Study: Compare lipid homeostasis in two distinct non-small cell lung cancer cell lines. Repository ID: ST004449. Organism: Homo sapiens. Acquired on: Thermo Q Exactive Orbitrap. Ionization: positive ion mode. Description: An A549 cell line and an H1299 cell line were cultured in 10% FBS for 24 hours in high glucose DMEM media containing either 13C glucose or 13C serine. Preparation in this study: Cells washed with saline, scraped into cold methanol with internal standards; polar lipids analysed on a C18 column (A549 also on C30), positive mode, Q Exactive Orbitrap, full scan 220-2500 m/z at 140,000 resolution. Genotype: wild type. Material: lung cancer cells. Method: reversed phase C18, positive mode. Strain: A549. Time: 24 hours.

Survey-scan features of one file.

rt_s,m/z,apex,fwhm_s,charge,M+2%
707,698.5716,2.0e6,9,-,-
707,725.5520,1.8e6,10,1,78
707,599.5019,1.4e6,6,-,-
707,602.5120,1.0e6,6,-,-
707,889.5633,9.2e5,5,-,-
707,866.5663,9.1e5,10,-,-
707,887.6158,7.3e5,6,-,-
707,840.5690,7.3e5,14,-,-
707,576.5052,6.8e5,7,-,-
707,849.6408,6.4e5,7,-,-
707,586.4368,6.3e5,3,-,-
707,843.5835,4.8e5,4,-,-
707,865.5237,4.5e5,12,-,-
708,713.5216,2.2e6,6,-,-
708,739.5077,1.8e6,10,-,-
708,729.5631,1.5e6,7,-,-
708,712.5216,1.3e6,6,-,-
708,844.6218,1.1e6,11,-,-
708,1074.3054,8.8e5,4,1,-
708,847.6332,8.5e5,10,-,-
708,1556.1829,7.7e5,5,1,84
708,839.5131,3.8e5,5,-,-
709,728.5594,1.1e6,7,-,-
709,744.9484,1.0e6,4,2,-
709,846.6307,8.1e5,5,-,-
709,1072.3088,7.3e5,4,1,-
709,677.5816,7.3e5,5,-,-
709,885.6086,6.9e5,8,-,-
710,1484.9188,2.0e6,5,1,43
710,700.5787,1.8e6,9,-,-
710,655.3174,1.8e6,5,1,-
710,720.5324,1.6e6,7,1,-
710,696.5658,1.6e6,10,1,-
710,662.4988,1.3e6,6,1,-
710,1036.9939,1.1e6,7,1,-
710,1506.8995,8.0e5,5,1,54
710,841.5181,7.4e5,12,-,-
710,711.6213,5.5e5,5,-,-
710,715.6327,3.9e5,4,-,-
710,577.5173,3.2e5,3,-,-
711,679.3736,2.1e6,5,1,-
711,695.5667,1.9e6,7,-,-
711,702.5901,1.9e6,6,-,-
711,701.5850,1.7e6,7,-,-
711,703.5957,1.5e6,5,-,-
711,699.5774,1.4e6,7,-,-
711,714.5402,1.4e6,6,-,-
711,704.6015,1.2e6,6,-,-
711,709.6144,7.0e5,8,-,-
711,965.8615,6.4e5,6,-,-
711,648.6292,5.0e5,5,-,-
711,848.6354,4.5e5,8,-,-
712,815.5258,2.7e6,5,1,-
712,845.6233,1.1e6,10,-,-
712,882.6000,1.0e6,6,1,-
712,1355.3692,7.8e5,16,1,-
712,853.5619,6.9e5,10,-,-
712,1022.9540,5.7e5,6,-,-
712,1041.9271,5.0e5,5,-,-
712,663.4521,3.7e5,10,-,-
712,371.3146,3.4e5,17,-,-
712,430.8868,3.0e5,9,-,-
712,711.5663,2.3e6,6,1,-
712,841.6101,1.4e6,11,1,91
712,750.5318,1.3e6,4,-,-
712,1021.8295,8.2e5,6,1,-
712,851.5536,6.6e5,8,-,-
712,349.2364,3.8e5,14,-,-
713,827.6479,6.6e5,10,-,-
713,846.5389,5.8e5,8,1,-
713,888.5248,3.5e5,3,-,-
714,704.5212,3.4e6,9,1,-
714,698.5105,2.9e6,8,1,13
714,774.5656,2.9e6,6,-,-
714,1351.3724,2.2e6,19,-,-
714,752.5384,1.8e6,6,1,-
714,763.5287,7.1e5,10,-,-
714,915.5809,6.7e5,6,-,-
714,867.6326,6.2e5,9,-,-
714,720.4936,5.9e5,7,-,-
714,801.5667,5.4e5,4,-,-
714,825.5950,5.4e5,5,1,-
714,870.6429,5.3e5,6,-,-
714,366.1078,5.0e5,26,-,-
714,804.4897,4.4e5,4,-,-
715,778.5784,3.4e6,7,-,-
715,719.6046,3.3e6,5,1,-
715,776.5723,3.1e6,6,-,-
715,625.5176,2.6e6,6,1,20
715,775.5673,2.5e6,6,-,-
715,707.5314,1.9e6,7,1,-
715,813.5125,1.2e6,6,1,-
715,912.5684,1.0e6,6,-,-
715,850.5533,1.0e6,9,-,-
715,765.6307,9.7e5,10,-,-
715,888.5673,8.2e5,10,1,-
715,498.3833,7.4e5,35,-,-
715,701.5212,6.8e5,8,-,-
715,802.5680,5.7e5,5,-,-
715,849.5478,5.5e5,6,-,-
715,531.4613,4.7e5,21,-,-
715,822.5390,4.5e5,10,-,-
715,858.5997,3.3e6,7,-,-
715,1350.3711,1.6e6,21,-,-
715,810.5026,1.5e6,7,-,-
715,628.5278,1.5e6,6,1,-
715,783.5997,1.1e6,6,-,-
715,601.5189,8.4e5,13,1,-
715,816.5664,8.1e5,13,-,-
715,880.5803,7.1e5,11,1,-
715,799.5584,6.2e5,4,-,-
715,1532.0578,4.6e5,4,-,-
715,338.3405,4.3e5,21,-,-
715,1537.0793,4.0e5,3,-,-
715,1534.0660,4.0e5,3,1,-
716,764.5192,3.0e6,10,-,-
716,736.5273,2.6e6,6,1,-
716,1352.3708,2.3e6,21,1,62
716,677.5209,2.3e6,9,1,22
716,736.9494,1.8e6,6,2,-
716,762.5288,1.7e6,10,-,-
716,861.6070,1.5e6,10,1,-
716,751.0188,9.8e5,3,-,-
716,860.7682,9.6e5,47,-,-
716,1177.8278,8.9e5,7,1,-
716,522.5963,8.3e5,9,-,-
716,1159.8177,8.1e5,6,1,-
716,684.5421,7.4e5,6,-,-
716,863.6174,7.4e5,10,1,-
716,604.5292,7.2e5,7,-,-
716,683.5403,6.4e5,9,-,-
716,1510.9722,6.2e5,4,1,-
716,891.5792,6.0e5,13,-,-
716,681.5340,5.9e5,6,-,-
716,1513.9824,5.3e5,4,1,78
716,268.9977,5.2e5,25,-,-
716,825.7637,5.0e5,23,-,-
716,689.5616,4.9e5,10,-,-
716,684.6103,3.9e5,10,-,-
716,364.2559,3.7e5,4,-,-
716,825.5504,3.3e5,6,-,-
717,1468.9238,3.5e6,6,1,35
717,696.4928,3.2e6,7,1,-
717,738.5398,2.9e6,8,1,-
717,725.9595,2.3e6,6,2,-
717,756.9474,1.9e6,5,2,-
717,745.9548,1.5e6,6,2,-
717,292.1018,1.5e6,6,-,-
717,828.7131,1.4e6,13,1,-
717,632.6331,1.1e6,6,1,-
717,1247.8336,8.9e5,6,1,-
717,685.5464,8.9e5,8,1,-
717,794.6835,8.6e5,6,-,-
717,430.3799,7.8e5,3,-,-
717,682.5384,7.5e5,6,-,-
717,1522.0102,7.4e5,4,-,-
717,746.0040,7.3e5,5,1,-
717,204.0863,7.0e5,6,-,-
717,1500.0292,7.0e5,3,-,-
717,750.0177,6.3e5,4,-,-
717,1502.0324,5.5e5,3,-,-
717,303.1389,5.5e5,4,-,-
717,956.7377,5.4e5,6,-,-
717,431.3864,5.2e5,3,-,-
717,650.6435,5.0e5,6,-,-
717,1492.0025,4.6e5,4,-,-
717,680.5316,4.5e5,6,-,-
717,864.7757,4.5e5,6,-,-
717,285.1284,4.4e5,6,-,-
717,867.5341,4.3e5,6,-,-
717,1518.9989,4.0e5,5,1,-
717,283.1216,3.6e5,6,-,-
718,544.4563,2.2e6,6,1,-
718,274.0915,1.8e6,6,-,-
718,1450.9127,8.0e5,6,1,-
718,907.8418,7.9e5,5,1,-
718,1524.0160,4.7e5,3,-,-
719,743.6449,3.1e6,6,1,53
719,737.6260,2.4e6,5,1,-
719,1265.8444,1.3e6,7,1,45
719,635.4112,6.5e5,3,2,-
719,819.5665,6.5e5,10,-,-
719,355.2832,5.4e5,11,-,-
720,827.7086,2.6e6,14,-,-
720,747.6578,8.7e5,3,1,-
720,824.5928,5.4e5,15,-,-
720,1287.8280,5.3e5,3,-,-
720,533.4920,4.7e5,7,-,-
720,986.7891,4.3e5,4,-,-
720,740.5550,3.3e6,9,1,-
720,811.7561,2.9e6,26,1,-
720,793.5660,2.5e6,13,-,-
720,859.5975,2.3e6,11,1,-
720,856.5805,2.1e6,9,-,-
720,820.5813,1.6e6,6,1,-
720,724.5870,1.3e6,7,-,-
720,815.7075,9.0e5,19,-,-
720,974.7482,8.0e5,6,1,-
720,816.7064,7.7e5,10,-,-
720,818.7128,5.0e5,5,-,-
720,661.6167,4.4e5,8,-,-
720,396.4190,4.4e5,5,-,-
720,349.2365,3.8e5,5,-,-
721,530.5411,1.8e6,5,1,-
721,532.5483,1.4e6,6,-,-
721,810.6789,1.3e6,6,1,-
721,783.6210,1.2e6,9,-,-
721,560.5003,7.9e5,5,-,-
721,714.5884,7.9e5,12,-,-
721,807.6103,5.6e5,9,-,-
721,540.5749,5.2e5,4,-,-
721,546.5451,5.2e5,3,-,-
721,723.6603,4.7e5,6,-,-
722,528.5348,1.6e6,5,-,-
722,778.5353,1.6e6,4,-,-
722,526.5283,1.1e6,4,1,-
722,538.5184,1.0e6,5,-,-
722,529.5381,9.3e5,4,-,-
722,534.5547,8.3e5,6,-,-
722,782.6193,7.4e5,8,-,-
722,548.5520,6.8e5,4,-,-
722,538.5678,5.3e5,3,-,-
722,256.2991,4.8e5,25,-,-
722,803.5287,3.9e5,3,-,-
722,827.5540,3.6e5,6,-,-
722,371.3143,3.5e5,9,-,-
723,731.5419,3.1e6,4,-,-
723,729.6097,2.6e6,11,1,-
723,779.5368,2.2e6,6,-,-
723,786.6292,1.3e6,8,-,-
723,792.4894,1.2e6,5,1,-
723,838.5539,1.2e6,6,-,-
723,795.5005,9.1e5,5,-,-
723,607.5066,8.3e5,5,-,-
723,981.8578,7.3e5,7,-,-
723,982.8619,7.2e5,6,-,-
723,1194.8176,6.6e5,5,-,-
723,841.5648,6.5e5,6,1,-
723,688.5653,6.5e5,8,-,-
723,551.5022,6.0e5,19,-,-
723,884.6152,5.6e5,7,-,-
723,531.4609,5.0e5,8,-,-
723,667.6170,4.2e5,8,-,-
723,826.5507,3.5e5,5,-,-
723,779.6295,2.8e6,5,-,-
723,692.5217,2.3e6,6,1,-
723,728.6053,2.0e6,9,-,-
723,778.6259,1.3e6,4,-,-
723,849.5917,6.3e5,4,1,81
723,608.5111,5.4e5,5,-,-
723,848.5866,5.4e5,5,-,-
723,472.4063,5.2e5,21,-,-
723,872.7692,5.1e5,23,-,-
723,695.5308,5.0e5,5,-,-
723,806.6069,4.4e5,7,-,-
723,853.6037,4.3e5,5,-,-
723,627.5286,3.2e5,5,-,-
724,1027.7910,1.4e6,22,1,-
724,818.5651,1.3e6,7,-,-
724,777.5709,1.1e6,3,-,-
724,1489.1996,5.6e5,3,-,-
724,1492.2108,5.4e5,3,1,-
724,1502.1451,4.8e5,3,-,-
724,1495.2181,4.1e5,3,-,-
724,411.3456,4.0e5,12,-,-
725,726.5981,1.9e6,13,-,-
725,785.6268,1.4e6,5,-,-
725,776.5162,1.2e6,6,1,-
725,687.5594,9.9e5,14,-,-
725,1483.1773,8.0e5,4,1,-
725,1504.1578,6.4e5,4,-,-
725,1481.1713,5.9e5,3,-,-
725,1506.1636,5.3e5,5,-,-
725,684.6095,2.9e5,5,-,-
726,712.5692,1.5e6,7,1,-
726,1468.1250,5.5e5,3,-,-
726,1026.2903,5.0e5,14,-,-
727,844.6339,2.8e6,5,-,-
727,704.5610,2.7e6,5,1,-
727,843.6307,2.6e6,5,-,-
727,1473.0453,1.6e6,5,1,68
727,1458.0820,1.3e6,3,1,-
727,762.4822,1.2e6,5,-,-
727,805.6336,9.4e5,3,-,-
727,1483.0807,9.2e5,4,-,-
727,1481.0705,8.6e5,3,-,-
727,789.6404,6.6e5,9,-,-
727,1479.0646,6.3e5,4,-,-
727,1473.1386,6.0e5,4,-,-
727,1471.1318,5.9e5,4,-,-
727,266.2828,5.3e5,5,-,-
727,845.6368,3.5e6,5,1,-
727,484.2809,2.8e6,5,1,-
727,364.2601,2.6e6,5,1,-
727,586.5177,2.6e6,5,1,-
727,851.6556,2.3e6,5,1,42
727,816.5846,2.1e6,5,-,-
727,1028.2911,1.3e6,32,1,-
727,361.2727,1.2e6,5,-,-
727,1470.0320,1.1e6,4,1,84
727,668.6175,8.2e5,6,1,-
727,502.2912,7.5e5,4,-,-
727,849.7719,5.6e5,21,-,-
727,1029.7883,5.1e5,4,-,-
728,610.1828,2.8e6,5,1,45
728,487.2910,2.1e6,6,-,-
728,690.2620,1.1e6,5,-,-
728,364.2824,9.1e5,6,-,-
729,722.5101,2.4e6,4,1,-
729,706.5725,2.1e6,5,1,-
729,799.5380,1.5e6,8,1,-
729,1026.7918,8.8e5,21,2,-
730,1484.1054,2.5e6,5,1,39
730,1487.1133,2.0e6,5,1,75
730,1500.1597,1.7e6,5,1,-
730,1519.1386,1.2e6,6,-,-
730,1493.1335,1.2e6,4,1,-
730,1507.0943,9.8e5,5,-,-
730,1503.1687,9.5e5,9,1,-
730,1507.1861,8.9e5,5,-,-
730,822.5994,2.0e6,7,1,-
730,784.0696,1.6e6,8,-,-
730,796.5241,1.5e6,6,1,-
730,1170.8835,1.4e6,6,-,-
730,835.6817,1.3e6,7,-,-
730,788.0826,1.2e6,6,-,-
730,1167.3727,1.1e6,4,-,-
730,1562.2105,1.0e6,3,-,-
730,1172.8916,9.6e5,6,2,-
730,806.6447,9.3e5,9,-,-
730,871.5897,5.7e5,9,-,-
731,802.5511,1.3e6,6,-,-
731,783.0670,1.3e6,6,-,-
731,1169.8807,1.3e6,8,2,-
731,792.0971,1.3e6,7,1,-
731,804.6389,1.1e6,9,-,-
731,791.0941,9.4e5,6,-,-
731,842.7042,8.0e5,7,-,-
731,220.7617,7.4e5,7,-,-
731,589.5575,6.3e5,6,-,-
731,225.0595,6.1e5,8,-,-
731,218.4342,3.4e5,6,-,-
732,801.5480,1.1e6,12,-,-
732,875.6054,9.7e5,9,-,-
732,786.0757,9.6e5,7,-,-
732,1174.8967,9.4e5,6,-,-
732,1537.1259,7.8e5,6,-,-
733,836.6819,2.9e6,6,1,-
733,735.5962,2.8e6,11,1,-
733,1545.1531,2.5e6,8,1,74
733,580.5269,2.0e6,7,1,-
733,1551.1810,1.9e6,12,-,-
733,825.6086,1.7e6,7,-,-
733,1553.1858,1.6e6,10,1,-
733,1492.1462,1.4e6,6,1,55
733,1478.1136,1.4e6,4,1,-
733,1481.1239,1.1e6,5,1,-
733,1167.8732,1.0e6,5,-,-
733,874.6009,8.3e5,8,-,-
733,713.5300,8.2e5,5,-,-
733,809.6555,8.0e5,6,-,-
733,1496.1614,7.9e5,3,-,-
733,877.6134,7.1e5,9,-,-
734,759.5711,2.5e6,7,-,-
734,691.5972,2.3e6,7,1,-
734,798.5395,1.8e6,11,-,-
734,1542.1421,1.6e6,6,1,101
734,1490.1410,1.5e6,3,-,-
734,790.0891,1.3e6,4,-,-
734,805.6417,1.2e6,9,-,-
734,846.7169,1.1e6,6,-,-
734,785.0730,1.1e6,6,-,-
734,807.6446,1.0e6,12,-,-
734,789.0872,9.9e5,7,-,-
734,1175.3995,6.6e5,6,-,-
734,867.5779,2.5e6,10,1,-
734,1513.1309,2.1e6,5,1,45
734,1510.1120,1.6e6,8,1,72
734,282.0498,1.2e6,6,-,-
734,712.5253,1.0e6,10,-,-
734,1171.8863,1.0e6,2,-,-
734,1536.1191,7.6e5,9,-,-
734,1533.1081,6.9e5,6,-,-
734,876.6097,6.8e5,6,-,-
734,1165.3636,6.4e5,6,-,-
735,864.5694,3.1e6,10,1,-
735,609.5235,1.6e6,6,1,-
735,390.2755,7.3e5,5,-,-
735,873.5974,6.9e5,6,-,-
735,743.6542,6.6e5,4,-,-
736,688.5257,3.4e6,6,1,-
736,863.6250,2.6e6,9,1,85
736,862.6225,1.6e6,6,-,-
736,759.6234,1.4e6,4,-,-
736,756.6072,1.2e6,6,-,-
736,757.6141,1.1e6,5,-,-
736,710.5079,6.6e5,7,-,-
737,751.5943,3.3e6,5,1,-
737,1028.7921,9.3e5,9,-,-
737,823.5911,7.4e5,5,-,-
